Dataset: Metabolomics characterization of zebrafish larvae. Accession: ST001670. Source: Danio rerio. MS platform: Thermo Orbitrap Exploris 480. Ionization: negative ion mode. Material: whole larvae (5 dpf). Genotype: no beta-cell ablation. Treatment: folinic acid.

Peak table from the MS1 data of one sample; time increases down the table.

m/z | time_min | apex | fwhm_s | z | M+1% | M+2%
127.001 | 3.00 | 1.3e5 | 37 | - | - | -
117.056 | 3.02 | 3.8e5 | 6 | - | - | -
102.020 | 3.02 | 9.5e4 | 21 | - | - | -
140.986 | 3.03 | 3.2e5 | 36 | - | - | -
87.045 | 3.03 | 2.0e5 | 12 | - | - | -
174.947 | 3.03 | 6.2e4 | 28 | - | - | -
224.060 | 3.04 | 1.8e5 | 21 | - | - | -
181.122 | 3.04 | 1.2e5 | 13 | - | - | -
273.128 | 3.05 | 3.7e5 | 24 | - | - | -
79.030 | 3.05 | 2.9e5 | 15 | - | - | -
284.934 | 3.05 | 1.3e5 | 30 | - | - | -
286.003 | 3.05 | 7.8e4 | 20 | - | - | -
103.015 | 3.06 | 9.0e4 | 26 | - | - | -
277.156 | 3.07 | 2.6e5 | 6 | 1 | 13 | -
339.088 | 3.07 | 5.6e4 | 23 | - | - | -
229.029 | 3.09 | 7.9e4 | 13 | - | - | -
313.079 | 3.10 | 2.7e5 | 15 | 1 | 26 | -
99.009 | 3.10 | 2.6e5 | 10 | - | - | -
308.062 | 3.10 | 1.5e5 | 26 | - | - | -
165.041 | 3.10 | 1.3e5 | 19 | - | - | -
202.091 | 3.10 | 6.2e4 | 7 | - | - | -
100.961 | 3.10 | 5.6e4 | 44 | - | - | -
294.046 | 3.10 | 5.4e4 | 24 | - | - | -
117.056 | 3.11 | 4.6e5 | 6 | - | - | -
87.009 | 3.11 | 4.6e5 | 26 | - | - | -
371.026 | 3.11 | 7.4e4 | 25 | - | - | -
371.044 | 3.11 | 6.9e4 | 26 | - | - | -
159.066 | 3.11 | 5.7e4 | 12 | - | - | -
109.986 | 3.14 | 1.5e5 | 28 | - | - | -
160.935 | 3.14 | 9.3e4 | 39 | - | - | -
94.981 | 3.15 | 3.4e5 | 6 | - | - | -
862.558 | 3.22 | 2.5e5 | 27 | - | - | -
302.945 | 3.22 | 6.4e4 | 32 | - | - | -
228.945 | 3.24 | 1.1e5 | 21 | - | - | -
318.940 | 3.25 | 7.7e4 | 28 | - | - | -
79.030 | 3.26 | 3.1e5 | 3 | - | - | -
104.025 | 3.26 | 2.4e5 | 10 | - | - | -
305.052 | 3.26 | 7.1e4 | 26 | - | - | -
280.997 | 3.28 | 1.2e5 | 16 | - | - | -
240.871 | 3.28 | 5.9e4 | 31 | - | - | -
144.992 | 3.29 | 5.3e4 | 18 | - | - | -
170.997 | 3.30 | 4.1e5 | 21 | 1 | 5 | -
863.564 | 3.30 | 1.5e5 | 22 | - | - | -
299.008 | 3.32 | 3.5e5 | 15 | - | - | -
232.925 | 3.32 | 2.9e5 | 3 | - | - | -
104.025 | 3.32 | 2.4e5 | 5 | - | - | -
331.035 | 3.32 | 1.7e5 | 15 | - | - | -
218.963 | 3.32 | 1.4e5 | 3 | - | - | -
164.035 | 3.32 | 1.1e5 | 26 | - | - | -
154.947 | 3.32 | 9.6e4 | 2 | - | - | -
137.986 | 3.32 | 7.4e4 | 38 | - | - | -
313.024 | 3.32 | 7.0e4 | 16 | - | - | -
202.066 | 3.32 | 5.4e4 | 19 | - | - | -
79.030 | 3.35 | 3.4e5 | 6 | - | - | -
132.047 | 3.36 | 2.5e5 | 19 | - | - | -
106.041 | 3.36 | 2.5e5 | 25 | - | - | -
150.020 | 3.36 | 6.6e4 | 17 | - | - | -
137.044 | 3.36 | 5.4e4 | 17 | - | - | -
141.019 | 3.37 | 4.8e5 | 57 | - | - | -
99.009 | 3.37 | 3.6e5 | 18 | - | - | -
280.031 | 3.37 | 3.1e5 | 31 | - | - | -
251.059 | 3.37 | 2.4e5 | 18 | - | - | -
298.042 | 3.37 | 1.8e5 | 32 | - | - | -
421.081 | 3.37 | 1.1e5 | 16 | - | - | -
165.023 | 3.37 | 1.1e5 | 35 | - | - | -
403.070 | 3.37 | 8.7e4 | 19 | - | - | -
832.607 | 3.37 | 7.8e4 | 21 | - | - | -
335.099 | 3.37 | 6.1e4 | 26 | - | - | -
253.217 | 3.37 | 5.7e4 | 8 | - | - | -
199.025 | 3.38 | 3.6e5 | 19 | 1 | 14 | 11
194.906 | 3.38 | 3.6e5 | 3 | - | - | -
190.055 | 3.38 | 3.2e5 | 26 | 1 | 7 | -
113.024 | 3.38 | 3.1e5 | 58 | - | - | -
232.925 | 3.38 | 2.9e5 | 3 | - | - | -
104.025 | 3.38 | 2.9e5 | 5 | - | - | -
311.296 | 3.38 | 1.7e5 | 16 | - | - | -
829.607 | 3.38 | 1.6e5 | 22 | 1 | 51 | -
154.947 | 3.38 | 1.5e5 | 3 | - | - | -
320.956 | 3.38 | 1.5e5 | 15 | - | - | -
268.167 | 3.38 | 1.4e5 | 16 | - | - | -
208.935 | 3.38 | 1.4e5 | 4 | - | - | -
352.013 | 3.38 | 1.2e5 | 14 | - | - | -
775.549 | 3.38 | 1.1e5 | 23 | 1 | 55 | -
196.994 | 3.38 | 1.1e5 | 3 | - | - | -
111.009 | 3.38 | 9.6e4 | 27 | - | - | -
236.953 | 3.38 | 9.4e4 | 5 | - | - | -
321.083 | 3.38 | 9.0e4 | 25 | - | - | -
271.166 | 3.38 | 8.8e4 | 14 | - | - | -
395.047 | 3.38 | 8.5e4 | 5 | - | - | -
248.060 | 3.38 | 7.9e4 | 22 | - | - | -
405.050 | 3.38 | 7.3e4 | 8 | - | - | -
244.985 | 3.38 | 7.1e4 | 7 | - | - | -
176.039 | 3.38 | 7.1e4 | 25 | - | - | -
150.042 | 3.38 | 7.1e4 | 32 | - | - | -
323.019 | 3.38 | 6.3e4 | 18 | - | - | -
407.047 | 3.38 | 6.1e4 | 14 | - | - | -
157.014 | 3.38 | 5.6e4 | 54 | - | - | -
456.115 | 3.38 | 5.5e4 | 14 | - | - | -
344.040 | 3.38 | 5.4e4 | 10 | - | - | -
122.073 | 3.40 | 5.4e4 | 32 | - | - | -
94.981 | 3.42 | 3.3e5 | 9 | - | - | -
788.545 | 3.43 | 2.6e5 | 23 | - | - | -
610.334 | 3.43 | 1.3e5 | 15 | - | - | -
232.925 | 3.43 | 9.2e4 | 5 | - | - | -
470.130 | 3.43 | 8.1e4 | 13 | - | - | -
120.020 | 3.43 | 6.1e4 | 20 | - | - | -
202.091 | 3.43 | 5.3e4 | 10 | - | - | -
613.333 | 3.44 | 6.8e4 | 12 | - | - | -
85.030 | 3.45 | 4.5e5 | 10 | - | - | -
138.067 | 3.46 | 1.6e5 | 20 | - | - | -
104.025 | 3.48 | 3.2e5 | 5 | - | - | -
566.346 | 3.48 | 1.3e5 | 10 | 1 | 38 | -
626.346 | 3.48 | 1.0e5 | 18 | - | - | -
88.004 | 3.49 | 3.9e5 | 42 | - | - | -
609.331 | 3.49 | 3.2e5 | 14 | - | - | -
563.347 | 3.50 | 2.6e5 | 21 | 1 | 30 | -
153.869 | 3.50 | 1.6e5 | 19 | - | - | -
789.548 | 3.50 | 1.3e5 | 21 | - | - | -
155.866 | 3.50 | 9.7e4 | 16 | - | - | -
438.104 | 3.50 | 7.9e4 | 16 | - | - | -
102.957 | 3.50 | 6.8e4 | 9 | - | - | -
611.343 | 3.50 | 5.5e4 | 14 | - | - | -
79.030 | 3.52 | 4.1e5 | 16 | - | - | -
250.982 | 3.52 | 1.0e5 | 6 | - | - | -
129.019 | 3.53 | 2.7e5 | 33 | - | - | -
132.900 | 3.53 | 1.7e5 | 18 | - | - | -
117.019 | 3.53 | 1.6e5 | 15 | - | - | -
137.892 | 3.53 | 1.5e5 | 21 | - | - | -
214.028 | 3.53 | 1.4e5 | 9 | - | - | -
286.912 | 3.53 | 1.1e5 | 4 | - | - | -
92.928 | 3.54 | 5.2e5 | 5 | - | - | -
220.986 | 3.54 | 4.2e5 | 25 | - | - | -
130.957 | 3.54 | 3.6e5 | 10 | - | - | -
211.061 | 3.54 | 3.3e5 | 56 | - | - | -
603.305 | 3.54 | 3.1e5 | 9 | - | - | -
97.030 | 3.54 | 2.6e5 | 22 | - | - | -
215.129 | 3.54 | 2.3e5 | 20 | - | - | -
293.055 | 3.54 | 2.1e5 | 10 | 1 | 16 | 34
221.030 | 3.54 | 1.9e5 | 18 | - | - | -
218.970 | 3.54 | 1.8e5 | 15 | - | - | -
261.138 | 3.54 | 1.7e5 | 15 | - | - | -
167.837 | 3.54 | 1.7e5 | 20 | - | - | -
166.018 | 3.54 | 1.5e5 | 11 | - | - | -
197.032 | 3.54 | 1.5e5 | 21 | - | - | -
363.105 | 3.54 | 1.4e5 | 18 | - | - | -
132.954 | 3.54 | 1.3e5 | 10 | - | - | -
171.831 | 3.54 | 9.7e4 | 18 | - | - | -
289.068 | 3.54 | 9.6e4 | 9 | - | - | -
268.023 | 3.54 | 9.5e4 | 21 | - | - | -
580.362 | 3.54 | 9.1e4 | 16 | - | - | -
254.093 | 3.54 | 9.0e4 | 11 | - | - | -
864.569 | 3.54 | 8.2e4 | 24 | - | - | -
95.014 | 3.54 | 8.1e4 | 64 | - | - | -
312.073 | 3.54 | 8.0e4 | 4 | - | - | -
270.009 | 3.54 | 7.2e4 | 4 | - | - | -
196.029 | 3.54 | 7.0e4 | 12 | - | - | -
250.996 | 3.54 | 6.7e4 | 29 | - | - | -
408.094 | 3.54 | 6.1e4 | 7 | - | - | -
210.077 | 3.54 | 6.0e4 | 6 | - | - | -
279.039 | 3.54 | 5.7e4 | 11 | - | - | -
251.081 | 3.56 | 7.3e4 | 14 | - | - | -
94.925 | 3.58 | 4.3e5 | 6 | - | - | -
315.075 | 3.58 | 6.1e4 | 16 | - | - | -
604.296 | 3.59 | 2.4e5 | 13 | 1 | 42 | -
236.981 | 3.59 | 1.1e5 | 33 | - | - | -
332.059 | 3.59 | 9.3e4 | 15 | - | - | -
782.477 | 3.59 | 5.6e4 | 19 | - | - | -
135.895 | 3.60 | 5.4e5 | 18 | 1 | 7 | -
269.007 | 3.60 | 2.7e5 | 31 | - | - | -
169.834 | 3.60 | 1.9e5 | 18 | - | - | -
222.983 | 3.60 | 1.5e5 | 21 | - | - | -
138.890 | 3.60 | 5.9e4 | 12 | - | - | -
241.000 | 3.60 | 5.6e4 | 19 | - | - | -
144.923 | 3.61 | 9.3e4 | 8 | - | - | -
174.982 | 3.61 | 7.2e4 | 43 | - | - | -
822.578 | 3.62 | 1.6e5 | 27 | - | - | -
132.946 | 3.62 | 9.8e4 | 12 | - | - | -
374.301 | 3.62 | 6.7e4 | 14 | - | - | -
224.082 | 3.62 | 6.6e4 | 14 | - | - | -
860.500 | 3.63 | 1.3e5 | 15 | - | - | -
177.860 | 3.63 | 1.1e5 | 25 | - | - | -
862.506 | 3.63 | 6.5e4 | 31 | 1 | 54 | -
202.066 | 3.63 | 5.3e4 | 16 | - | - | -
179.860 | 3.66 | 5.9e4 | 18 | - | - | -
558.312 | 3.69 | 3.3e5 | 12 | 1 | 26 | -
80.975 | 3.69 | 2.7e5 | 7 | - | - | -
210.932 | 3.69 | 1.5e5 | 22 | - | - | -
175.001 | 3.69 | 1.4e5 | 33 | - | - | -
254.045 | 3.69 | 1.3e5 | 27 | - | - | -
277.060 | 3.69 | 7.5e4 | 29 | - | - | -
279.004 | 3.69 | 7.0e4 | 18 | - | - | -
222.063 | 3.69 | 5.7e4 | 19 | - | - | -
585.353 | 3.70 | 1.2e5 | 8 | - | - | -
464.315 | 3.70 | 1.2e5 | 8 | 1 | 25 | -
437.287 | 3.70 | 1.1e5 | 11 | 1 | 24 | -
861.504 | 3.70 | 6.9e4 | 17 | - | - | -
250.982 | 3.70 | 6.6e4 | 7 | - | - | -
436.283 | 3.74 | 5.0e5 | 11 | - | - | -
116.929 | 3.74 | 4.6e5 | 7 | - | - | -
554.302 | 3.74 | 4.1e5 | 15 | 1 | 27 | -
183.007 | 3.74 | 3.9e5 | 24 | - | - | -
584.349 | 3.74 | 3.6e5 | 9 | - | - | -
524.278 | 3.74 | 3.4e5 | 22 | 1 | 27 | -
173.004 | 3.74 | 3.2e5 | 37 | - | - | -
158.939 | 3.74 | 2.6e5 | 16 | - | - | -
364.098 | 3.74 | 2.5e5 | 18 | 1 | 17 | -
565.362 | 3.74 | 1.9e5 | 7 | 1 | 24 | -
358.017 | 3.74 | 1.7e5 | 16 | - | - | -
372.304 | 3.74 | 1.5e5 | 17 | - | - | -
576.286 | 3.74 | 1.4e5 | 16 | 1 | 36 | 28
586.345 | 3.74 | 9.7e4 | 8 | - | - | -
659.057 | 3.74 | 9.2e4 | 16 | 1 | 43 | 67
277.007 | 3.74 | 7.3e4 | 17 | - | - | -
99.926 | 3.74 | 6.1e4 | 14 | - | - | -
80.975 | 3.75 | 3.3e5 | 3 | - | - | -
544.318 | 3.75 | 2.8e5 | 10 | 1 | 28 | 43
824.578 | 3.78 | 6.1e4 | 27 | 1 | 79 | -
233.030 | 3.79 | 4.4e5 | 35 | - | - | -
258.057 | 3.79 | 3.5e5 | 7 | - | - | -
130.957 | 3.79 | 3.3e5 | 8 | - | - | -
132.868 | 3.79 | 2.9e5 | 18 | - | - | -
185.004 | 3.79 | 1.7e5 | 27 | - | - | -
554.345 | 3.79 | 1.7e5 | 11 | 1 | 27 | -
612.380 | 3.79 | 1.0e5 | 11 | - | - | -
586.366 | 3.79 | 9.2e4 | 9 | - | - | -
108.902 | 3.79 | 8.7e4 | 3 | - | - | -
838.510 | 3.79 | 6.3e4 | 7 | 2 | 65 | -
588.261 | 3.79 | 6.3e4 | 14 | - | - | -
217.028 | 3.79 | 5.4e4 | 25 | - | - | -
221.081 | 3.80 | 1.2e5 | 28 | - | - | -
540.330 | 3.80 | 1.2e5 | 14 | 1 | 29 | -
572.349 | 3.80 | 6.8e4 | 7 | - | - | -
153.004 | 3.80 | 6.1e4 | 12 | - | - | -
178.859 | 3.82 | 9.7e4 | 27 | - | - | -
80.975 | 3.83 | 3.7e5 | 10 | - | - | -
241.030 | 3.83 | 2.2e5 | 31 | - | - | -
82.972 | 3.83 | 1.6e5 | 16 | - | - | -
103.015 | 3.83 | 1.2e5 | 8 | - | - | -
94.991 | 3.83 | 8.8e4 | 13 | - | - | -
220.971 | 3.83 | 6.2e4 | 16 | - | - | -
104.986 | 3.83 | 5.3e4 | 8 | - | - | -
537.331 | 3.85 | 5.2e5 | 14 | 1 | 28 | -
142.973 | 3.85 | 1.6e5 | 11 | - | - | -
140.976 | 3.85 | 1.4e5 | 13 | - | - | -
195.976 | 3.85 | 1.3e5 | 6 | - | - | -
243.028 | 3.85 | 1.2e5 | 30 | - | - | -
174.861 | 3.85 | 9.3e4 | 25 | - | - | -
190.039 | 3.85 | 8.9e4 | 22 | - | - | -
838.006 | 3.85 | 8.1e4 | 9 | - | - | -
197.973 | 3.85 | 7.3e4 | 14 | - | - | -
498.990 | 3.85 | 7.0e4 | 5 | - | - | -
87.973 | 3.85 | 6.9e4 | 12 | - | - | -
528.286 | 3.86 | 1.1e5 | 15 | 1 | 37 | -
193.979 | 3.86 | 1.0e5 | 12 | - | - | -
329.483 | 3.86 | 6.6e4 | 6 | - | - | -
498.325 | 3.86 | 5.6e4 | 5 | - | - | -
516.286 | 3.87 | 8.5e4 | 5 | - | - | -
478.294 | 3.88 | 5.3e5 | 8 | 1 | 22 | -
506.325 | 3.88 | 4.5e5 | 7 | 1 | 26 | -
808.492 | 3.88 | 4.4e5 | 22 | 1 | 59 | 20
219.072 | 3.88 | 1.9e5 | 21 | - | - | -
516.323 | 3.88 | 1.5e5 | 6 | - | - | -
72.943 | 3.88 | 1.4e5 | 12 | - | - | -
70.946 | 3.88 | 1.3e5 | 14 | - | - | -
823.581 | 3.88 | 1.2e5 | 27 | - | - | -
286.003 | 3.88 | 7.5e4 | 9 | - | - | -
498.263 | 3.88 | 6.7e4 | 12 | - | - | -
256.042 | 3.88 | 5.3e4 | 29 | - | - | -
194.906 | 3.92 | 1.7e5 | 8 | - | - | -
222.089 | 3.92 | 1.4e5 | 24 | - | - | -
838.515 | 3.92 | 5.3e4 | 7 | - | - | -
208.935 | 3.93 | 4.8e5 | 20 | - | - | -
116.929 | 3.93 | 4.7e5 | 10 | - | - | -
130.957 | 3.93 | 3.2e5 | 16 | - | - | -
332.045 | 3.93 | 2.7e5 | 10 | 1 | 18 | -
356.099 | 3.93 | 2.5e5 | 35 | - | - | -
201.004 | 3.93 | 2.4e5 | 37 | - | - | -
223.001 | 3.93 | 2.1e5 | 14 | - | - | -
466.294 | 3.93 | 2.0e5 | 7 | 1 | 28 | -
193.035 | 3.93 | 1.9e5 | 3 | - | - | -
97.030 | 3.93 | 1.9e5 | 11 | - | - | -
508.341 | 3.93 | 1.7e5 | 8 | 1 | 35 | -
494.325 | 3.93 | 1.7e5 | 5 | 1 | 23 | -
180.860 | 3.93 | 1.7e5 | 18 | - | - | -
232.048 | 3.93 | 1.4e5 | 33 | - | - | -
257.064 | 3.93 | 1.3e5 | 24 | - | - | -
183.056 | 3.93 | 1.1e5 | 14 | - | - | -
208.061 | 3.93 | 1.1e5 | 9 | - | - | -
343.072 | 3.93 | 1.0e5 | 8 | - | - | -
241.012 | 3.93 | 9.7e4 | 11 | - | - | -
144.923 | 3.93 | 9.2e4 | 3 | - | - | -
300.040 | 3.93 | 8.9e4 | 10 | - | - | -
314.066 | 3.93 | 8.7e4 | 11 | - | - | -
171.832 | 3.93 | 8.5e4 | 18 | - | - | -
176.859 | 3.93 | 7.9e4 | 24 | - | - | -
476.278 | 3.93 | 7.5e4 | 10 | - | - | -
890.520 | 3.93 | 6.6e4 | 8 | - | - | -
152.047 | 3.93 | 6.2e4 | 16 | - | - | -
371.105 | 3.93 | 6.1e4 | 20 | - | - | -
173.046 | 3.93 | 5.6e4 | 8 | - | - | -
258.054 | 3.94 | 4.7e5 | 30 | 1 | 16 | 43
79.030 | 3.94 | 4.2e5 | 5 | 1 | 6 | -
152.002 | 3.94 | 3.6e5 | 10 | - | - | -
199.011 | 3.94 | 2.0e5 | 14 | - | - | -
112.999 | 3.94 | 1.5e5 | 13 | - | - | -
192.067 | 3.94 | 1.3e5 | 12 | - | - | -
111.020 | 3.94 | 1.1e5 | 20 | - | - | -
328.045 | 3.94 | 9.7e4 | 7 | - | - | -
251.081 | 3.94 | 9.1e4 | 11 | - | - | -
100.934 | 3.94 | 9.1e4 | 3 | - | - | -
443.078 | 3.94 | 8.9e4 | 8 | - | - | -
96.922 | 3.94 | 8.4e4 | 5 | - | - | -
224.999 | 3.94 | 7.8e4 | 16 | - | - | -
222.063 | 3.94 | 7.1e4 | 19 | - | - | -
182.862 | 3.94 | 7.0e4 | 22 | - | - | -
167.035 | 3.94 | 6.1e4 | 18 | - | - | -
71.014 | 3.96 | 8.9e4 | 16 | - | - | -
87.020 | 3.96 | 7.0e4 | 15 | - | - | -
137.036 | 3.98 | 4.2e5 | 11 | 1 | 11 | -
116.024 | 3.98 | 1.8e5 | 20 | - | - | -
104.025 | 3.99 | 3.3e5 | 31 | - | - | -
277.096 | 3.99 | 2.0e5 | 24 | - | - | -
182.004 | 3.99 | 6.0e4 | 15 | - | - | -
438.104 | 3.99 | 5.4e4 | 9 | - | - | -
79.030 | 4.00 | 4.7e5 | 7 | - | - | -
255.028 | 4.00 | 4.6e5 | 32 | 1 | 10 | 37
153.086 | 4.00 | 4.1e5 | 43 | - | - | -
92.928 | 4.00 | 3.4e5 | 4 | - | - | -
376.218 | 4.00 | 2.6e5 | 7 | - | - | -
141.019 | 4.00 | 2.6e5 | 7 | - | - | -
441.080 | 4.00 | 2.2e5 | 10 | 1 | 22 | -
279.093 | 4.00 | 1.5e5 | 18 | - | - | -
180.067 | 4.00 | 1.4e5 | 14 | - | - | -
237.017 | 4.00 | 1.3e5 | 33 | - | - | -
254.093 | 4.00 | 1.1e5 | 11 | - | - | -
443.168 | 4.00 | 7.2e4 | 10 | - | - | -
158.082 | 4.00 | 6.7e4 | 14 | - | - | -
470.130 | 4.00 | 6.2e4 | 8 | - | - | -
223.074 | 4.00 | 5.5e4 | 25 | - | - | -
177.023 | 4.01 | 6.9e4 | 28 | - | - | -
154.026 | 4.04 | 5.0e5 | 11 | - | - | -
183.016 | 4.04 | 4.2e5 | 3 | - | - | -
194.906 | 4.04 | 3.7e5 | 4 | - | - | -
85.030 | 4.04 | 3.4e5 | 19 | - | - | -
210.932 | 4.04 | 2.6e5 | 3 | - | - | -
153.869 | 4.04 | 2.3e5 | 10 | - | - | -
893.545 | 4.04 | 2.3e5 | 14 | 1 | 54 | -
210.044 | 4.04 | 2.2e5 | 13 | - | - | -
373.078 | 4.04 | 1.8e5 | 16 | - | - | -
162.023 | 4.04 | 1.8e5 | 20 | - | - | -
286.912 | 4.04 | 1.5e5 | 5 | - | - | -
381.251 | 4.04 | 1.5e5 | 4 | - | - | -
155.866 | 4.04 | 1.3e5 | 13 | - | - | -
280.036 | 4.04 | 1.0e5 | 10 | - | - | -
165.099 | 4.04 | 9.7e4 | 14 | - | - | -
384.250 | 4.04 | 9.7e4 | 7 | - | - | -
250.982 | 4.04 | 8.3e4 | 5 | - | - | -
617.273 | 4.04 | 7.8e4 | 8 | - | - | -
209.934 | 4.04 | 6.8e4 | 9 | - | - | -
279.233 | 4.04 | 6.4e4 | 6 | - | - | -
178.087 | 4.04 | 6.2e4 | 18 | - | - | -
587.231 | 4.04 | 6.0e4 | 14 | - | - | -
440.120 | 4.04 | 5.8e4 | 7 | - | - | -
208.098 | 4.04 | 5.7e4 | 5 | - | - | -
201.077 | 4.04 | 5.4e4 | 25 | - | - | -
172.958 | 4.06 | 5.0e5 | 4 | - | - | -
896.545 | 4.06 | 9.8e4 | 11 | 1 | 61 | -
438.299 | 4.06 | 7.5e4 | 5 | - | - | -
166.051 | 4.07 | 2.8e5 | 14 | 1 | 11 | -
168.037 | 4.07 | 9.0e4 | 16 | - | - | -
112.015 | 4.07 | 7.1e4 | 23 | - | - | -
196.994 | 4.07 | 6.8e4 | 8 | - | - | -
116.929 | 4.09 | 5.0e5 | 12 | - | - | -
88.004 | 4.10 | 4.3e5 | 12 | - | - | -
162.982 | 4.10 | 7.2e4 | 10 | - | - | -
260.041 | 4.11 | 5.3e4 | 33 | - | - | -
115.040 | 4.12 | 1.4e5 | 20 | - | - | -
103.015 | 4.13 | 1.0e5 | 18 | - | - | -
97.030 | 4.15 | 1.0e5 | 24 | - | - | -
274.068 | 4.15 | 5.6e4 | 14 | - | - | -
104.025 | 4.16 | 2.8e5 | 8 | - | - | -
259.112 | 4.16 | 9.1e4 | 33 | - | - | -
162.893 | 4.16 | 7.1e4 | 18 | - | - | -
497.335 | 4.16 | 6.0e4 | 6 | - | - | -
187.072 | 4.16 | 5.3e4 | 18 | - | - | -
263.044 | 4.16 | 5.3e4 | 16 | - | - | -
193.086 | 4.17 | 3.7e5 | 18 | - | - | -
101.024 | 4.17 | 2.3e5 | 8 | - | - | -
277.086 | 4.17 | 1.3e5 | 22 | - | - | -
131.010 | 4.17 | 7.2e4 | 11 | - | - | -
259.130 | 4.17 | 5.4e4 | 30 | - | - | -
829.607 | 4.18 | 9.1e4 | 25 | - | - | -
202.091 | 4.18 | 5.5e4 | 11 | - | - | -
99.009 | 4.21 | 3.8e5 | 4 | - | - | -
101.024 | 4.21 | 2.2e5 | 4 | - | - | -
94.981 | 4.21 | 5.7e4 | 16 | - | - | -
146.025 | 4.23 | 1.1e5 | 80 | - | - | -
219.051 | 4.25 | 2.2e5 | 37 | 1 | 14 | -
109.986 | 4.25 | 1.2e5 | 42 | - | - | -
239.060 | 4.25 | 1.1e5 | 21 | - | - | -
